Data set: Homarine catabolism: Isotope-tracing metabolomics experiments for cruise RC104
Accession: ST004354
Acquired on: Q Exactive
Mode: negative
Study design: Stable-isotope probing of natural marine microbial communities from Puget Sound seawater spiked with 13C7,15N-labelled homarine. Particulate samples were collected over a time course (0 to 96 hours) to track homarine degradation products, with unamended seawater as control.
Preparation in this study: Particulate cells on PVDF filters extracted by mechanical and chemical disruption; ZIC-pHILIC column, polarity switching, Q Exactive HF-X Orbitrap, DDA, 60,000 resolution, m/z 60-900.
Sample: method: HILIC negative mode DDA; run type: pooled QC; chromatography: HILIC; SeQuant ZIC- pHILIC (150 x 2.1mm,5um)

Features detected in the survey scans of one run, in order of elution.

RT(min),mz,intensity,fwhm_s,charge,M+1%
0.08,94.9640,8.4e4,16,-,-
0.08,167.9307,7.4e4,18,-,-
0.10,164.0819,1.9e4,11,-,-
0.12,61.0358,3.4e4,9,-,-
0.17,121.0281,2.0e4,10,-,-
0.21,61.0168,4.0e4,8,-,-
0.21,114.9004,2.3e4,21,-,-
0.25,174.0775,1.4e4,21,-,-
0.28,131.0351,7.8e4,10,-,-
0.28,107.0237,5.6e4,9,-,-
0.28,144.0555,4.6e4,8,-,-
0.28,95.0601,1.6e4,22,-,-
0.28,191.0931,1.5e4,10,-,-
0.30,61.1150,9.8e4,9,-,-
0.30,297.1524,1.5e4,14,-,-
0.31,212.0263,1.9e4,14,-,-
0.34,121.0281,1.9e4,11,-,-
0.34,312.0108,1.7e4,93,-,-
0.38,61.0007,1.1e5,5,-,-
0.38,157.0107,2.0e4,21,-,-
0.40,215.0670,1.3e4,8,-,-
0.43,133.0507,4.4e4,9,-,-
0.43,125.8978,2.9e4,20,-,-
0.43,160.0506,1.5e4,9,-,-
0.43,94.0283,1.5e4,12,-,-
0.45,265.1571,1.5e4,8,-,-
0.45,74.0234,1.3e4,9,-,-
0.47,158.9553,1.5e4,53,-,-
0.47,96.9870,1.4e4,30,-,-
0.49,123.0551,6.5e4,17,-,-
0.51,61.1149,9.7e4,10,-,-
0.51,211.2789,5.3e4,24,-,-
0.51,121.0282,2.3e4,45,-,-
0.51,273.9167,1.3e4,34,-,-
0.56,171.0666,6.2e4,8,-,-
0.56,121.0395,3.1e4,8,-,-
0.56,216.0882,1.7e4,25,-,-
0.58,125.8990,3.3e4,57,-,-
0.60,337.3302,1.6e4,36,-,-
0.60,377.9824,1.4e4,8,-,-
0.60,313.9091,1.3e4,29,-,-
0.65,116.8979,1.3e4,16,-,-
0.67,141.0002,8.2e4,34,-,-
0.67,61.0259,1.7e4,19,-,-
0.69,160.9483,2.7e4,72,-,-
0.69,61.0021,2.0e4,42,-,-
0.69,76.9867,1.6e4,6,-,-
0.71,136.8619,1.6e4,48,-,-
0.74,95.9844,1.9e4,71,-,-
0.74,115.0388,1.5e4,20,-,-
0.76,244.9053,5.4e4,66,-,-
0.78,61.0166,4.2e4,9,-,-
0.80,294.9031,7.3e4,68,-,-
0.80,61.0362,2.9e4,18,-,-
0.82,61.1150,8.3e4,9,-,-
0.82,222.9141,1.5e4,10,-,-
0.85,145.0508,1.2e5,6,-,-
0.85,120.0554,1.0e5,6,-,-
0.85,131.0351,8.4e4,5,-,-
0.85,118.0398,7.7e4,5,-,-
0.85,121.0507,6.8e4,6,-,-
0.85,130.0398,6.7e4,6,-,-
0.85,133.0507,6.6e4,5,-,-
0.85,136.0504,6.4e4,6,-,-
0.85,147.0665,5.6e4,8,-,-
0.85,171.0666,5.5e4,5,-,-
0.85,96.0553,4.6e4,6,-,-
0.85,159.0665,4.1e4,17,-,-
0.85,144.0555,2.5e4,16,-,-
0.87,133.0395,1.7e4,12,-,-
0.91,416.8412,2.6e4,44,-,-
0.91,250.0362,1.5e4,64,-,-
0.93,80.0104,9.4e4,135,-,-
0.93,139.9743,3.0e4,63,-,-
0.93,194.9049,1.3e4,12,-,-
0.95,156.9953,1.3e4,30,-,-
0.97,204.9124,7.9e4,77,-,-
0.97,61.0168,4.1e4,5,-,-
0.97,400.8672,3.5e4,55,-,-
0.97,61.0359,3.4e4,21,-,-
0.97,312.9011,2.2e4,30,-,-
0.97,61.0140,1.7e4,54,-,-
1.00,144.9743,7.2e4,122,-,-
1.00,222.9140,1.3e4,7,-,-
1.01,334.8957,4.9e4,57,-,-
1.01,80.9155,2.9e4,33,-,-
1.01,189.0772,1.4e4,25,-,-
1.04,141.0002,7.5e4,9,-,-
1.04,121.0506,6.1e4,8,-,-
1.04,118.0397,5.1e4,8,-,-
1.04,350.8695,2.3e4,67,-,-
1.04,212.1227,2.0e4,127,-,-
1.04,116.0240,1.5e4,8,-,-
1.06,212.0939,1.0e5,17,-,-
1.08,61.0007,1.1e5,5,-,-
1.08,211.2781,5.8e4,8,-,-
1.08,212.1097,1.4e4,17,-,-
1.10,61.1149,9.8e4,10,-,-
1.10,113.0344,1.4e4,9,-,-
1.10,145.9695,1.3e4,71,-,-
1.12,313.9092,1.3e4,27,-,-
1.15,211.2791,4.6e4,26,-,-
1.15,310.8772,4.2e4,70,-,-
1.15,212.1313,4.1e4,31,-,-
1.17,178.9331,1.7e4,13,-,-
1.21,165.0398,1.3e4,15,-,-
1.23,158.0071,5.1e4,47,-,-
1.23,61.0361,4.5e4,16,-,-
1.23,61.0165,2.3e4,6,-,-
1.23,211.7861,1.4e4,12,-,-
1.25,212.0544,1.2e5,32,-,-
1.25,124.0003,1.8e4,82,-,-
1.25,116.0241,1.6e4,15,-,-
1.25,149.0597,1.4e4,49,-,-
1.30,362.9691,1.8e4,26,-,-
1.30,268.9240,1.4e4,18,-,-
1.32,429.0721,1.9e4,21,-,-
1.32,352.0478,1.5e4,12,-,-
1.34,145.0508,1.0e5,20,-,-
1.34,130.0398,5.0e4,15,-,-
1.34,110.0346,4.9e4,17,-,-
1.34,365.0599,4.8e4,23,-,-
1.34,148.0504,4.4e4,11,-,-
1.34,61.0167,4.1e4,8,-,-
1.34,147.0664,4.1e4,23,-,-
1.34,163.0615,4.0e4,19,-,-
1.34,159.0665,3.5e4,24,-,-
1.34,134.0711,2.4e4,7,-,-
1.34,76.9867,1.9e4,8,-,-
1.34,61.0031,1.6e4,49,-,-
1.34,401.0266,1.5e4,16,-,-
1.34,96.9104,1.5e4,33,-,-
1.34,114.9349,1.3e4,25,-,-
1.36,141.0002,8.6e4,49,-,-
1.36,138.0661,3.7e4,8,-,-
1.36,415.0568,1.6e4,20,-,-
1.36,417.0220,1.5e4,7,-,-
1.39,351.0443,1.1e5,16,-,-
1.39,315.0633,5.7e4,12,-,-
1.39,287.0320,5.5e4,11,-,-
1.39,300.9383,1.7e4,12,-,-
1.39,101.0343,1.5e4,38,-,-
1.39,61.0269,1.5e4,30,-,-
1.41,61.0007,1.1e5,8,-,-
1.41,212.1323,3.6e4,16,-,-
1.41,445.2105,2.2e4,16,-,-
1.41,331.0583,1.9e4,11,-,-
1.43,247.1698,7.1e4,17,-,-
1.43,171.0666,4.6e4,12,-,-
1.43,287.1649,2.6e4,5,-,-
1.43,353.0094,1.9e4,18,-,-
1.43,265.1571,1.4e4,145,-,-
1.46,237.0350,1.1e5,9,-,-
1.46,387.1689,3.6e4,19,-,-
1.46,236.0955,2.5e4,9,-,-
1.46,212.0318,1.6e4,9,-,-
1.48,289.1805,1.2e5,18,1,27
1.48,331.1912,5.7e4,20,-,-
1.48,132.8666,3.9e4,101,-,-
1.48,359.2223,2.7e4,13,-,-
1.48,329.1755,1.3e4,22,-,-
1.50,317.2116,5.3e4,19,-,-
1.50,375.2171,2.0e4,23,-,-
1.50,248.1731,1.6e4,9,-,-
1.50,216.0766,1.4e4,6,-,-
1.50,136.8619,1.3e4,37,-,-
1.52,199.1695,1.1e5,17,1,11
1.52,134.0347,7.7e4,12,-,-
1.52,65.0132,6.5e4,6,-,-
1.52,121.0507,6.5e4,13,-,-
1.52,111.0550,6.4e4,8,-,-
1.52,136.0504,6.2e4,40,-,-
1.52,124.0504,5.4e4,22,-,-
1.52,118.0398,5.4e4,23,-,-
1.52,68.0128,5.1e4,19,-,-
1.52,186.0775,4.2e4,11,-,-
1.52,96.0553,4.2e4,17,-,-
1.52,138.0661,4.0e4,5,-,-
1.52,65.9972,3.6e4,12,-,-
1.52,95.0237,3.6e4,5,-,-
1.52,329.1271,3.6e4,11,-,-
1.52,172.0618,2.5e4,25,-,-
1.52,401.0870,2.4e4,11,-,-
1.52,197.1538,2.3e4,20,-,-
1.52,195.0688,1.6e4,8,-,-
1.52,127.0501,1.6e4,8,-,-
1.52,110.0428,1.6e4,32,-,-
1.52,203.0134,1.6e4,29,-,-
1.52,165.0771,1.3e4,49,-,-
1.54,307.1911,6.2e4,25,-,-
1.54,265.1806,5.0e4,15,-,-
1.54,261.1493,4.7e4,15,-,-
1.54,267.1962,4.6e4,20,-,-
1.54,118.9913,2.5e4,5,-,-
1.54,146.0348,1.9e4,40,-,-
1.54,323.2223,1.7e4,12,-,-
1.56,291.1963,8.4e4,19,1,28
1.56,131.0351,4.7e4,8,-,-
1.56,162.9813,4.6e4,8,-,-
1.56,347.1858,4.5e4,25,1,27
